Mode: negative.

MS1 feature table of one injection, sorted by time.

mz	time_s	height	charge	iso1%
142.936	647	4.1e0	-	-
200.857	648	1.6e1	-	-
206.976	648	1.9e1	-	-
101.930	648	1.6e1	-	-
162.989	648	8.1e0	-	-
287.786	648	4.1e0	-	-
127.873	649	2.1e1	-	-
405.267	649	1.2e1	-	-
125.930	649	2.5e1	-	-
118.992	649	9.1e0	-	-
126.938	649	4.1e0	-	-
209.832	649	4.1e0	-	-
125.872	650	3.1e1	-	-
162.983	650	1.4e1	-	-
195.807	650	8.1e0	-	-
157.870	650	6.1e0	-	-
123.899	651	6.1e0	-	-
134.894	651	3.1e1	-	-
137.011	651	2.9e1	-	-
102.950	651	2.8e1	-	-
153.875	651	6.1e0	-	-
197.807	652	1.9e1	-	-
103.919	652	1.1e1	-	-
112.988	652	8.1e0	-	-
135.899	653	1.0e1	-	-
199.802	653	7.1e0	-	-
136.891	654	1.7e1	-	-
125.876	654	2.7e1	-	-
183.021	655	8.1e0	-	-
188.851	655	5.7e0	-	-
137.007	656	2.8e1	-	-
297.151	656	6.1e0	-	-
209.832	657	7.1e0	-	-
485.294	657	7.0e0	-	-
114.934	658	1.7e1	-	-
405.266	658	1.2e1	-	-
287.782	658	1.1e1	-	-
101.948	658	6.1e0	-	-
155.862	658	6.1e0	-	-
114.939	659	1.6e1	-	-
118.928	659	1.1e1	-	-
134.989	659	1.0e1	-	-
256.104	659	3.4e0	-	-
141.870	660	7.1e0	-	-
160.845	660	2.1e1	-	-
265.150	660	1.6e1	-	-
199.810	660	7.6e0	-	-
217.873	660	6.1e0	-	-
162.840	661	2.1e1	-	-
177.849	661	8.1e0	-	-
113.925	661	4.1e0	-	-
174.875	661	1.6e1	-	-
101.930	662	8.1e0	-	-
161.853	662	8.1e0	-	-
205.832	663	4.1e0	-	-
127.938	663	5.1e0	-	-
159.865	664	1.0e1	-	-
229.792	664	4.1e0	-	-
198.863	664	3.0e0	-	-
170.831	665	1.0e1	-	-
118.991	665	9.1e0	-	-
157.862	665	6.5e0	-	-
171.875	665	5.1e0	-	-
172.870	665	1.1e1	-	-
187.859	665	9.1e0	-	-
125.928	666	2.3e1	-	-
297.160	666	1.1e1	-	-
182.860	666	9.1e0	-	-
197.808	667	1.6e1	-	-
144.925	667	1.4e1	-	-
103.919	667	1.4e1	-	-
206.969	667	1.3e1	-	-
195.813	667	1.3e1	-	-
143.868	668	6.1e0	-	-
199.853	668	2.5e1	-	-
297.156	668	1.5e1	-	-
159.870	668	1.2e1	-	-
117.928	669	3.5e1	-	-
216.857	669	1.3e1	-	-
262.867	669	9.1e0	-	-
378.777	669	8.1e0	-	-
137.010	670	2.7e1	-	-
265.152	670	2.0e1	-	-
162.985	670	1.3e1	-	-
136.894	672	1.5e1	-	-
205.838	672	9.1e0	-	-
118.931	673	1.0e1	-	-
141.867	673	7.1e0	-	-
113.929	673	4.1e0	-	-
216.856	674	1.2e1	-	-
153.871	674	5.1e0	-	-
143.864	674	5.1e0	-	-
114.935	675	1.9e1	-	-
125.875	675	3.3e1	-	-
134.897	676	2.7e1	-	-
165.900	676	4.1e0	-	-
102.951	676	2.2e1	-	-
161.869	676	1.0e1	-	-
162.980	677	1.6e1	-	-
206.973	677	1.5e1	-	-
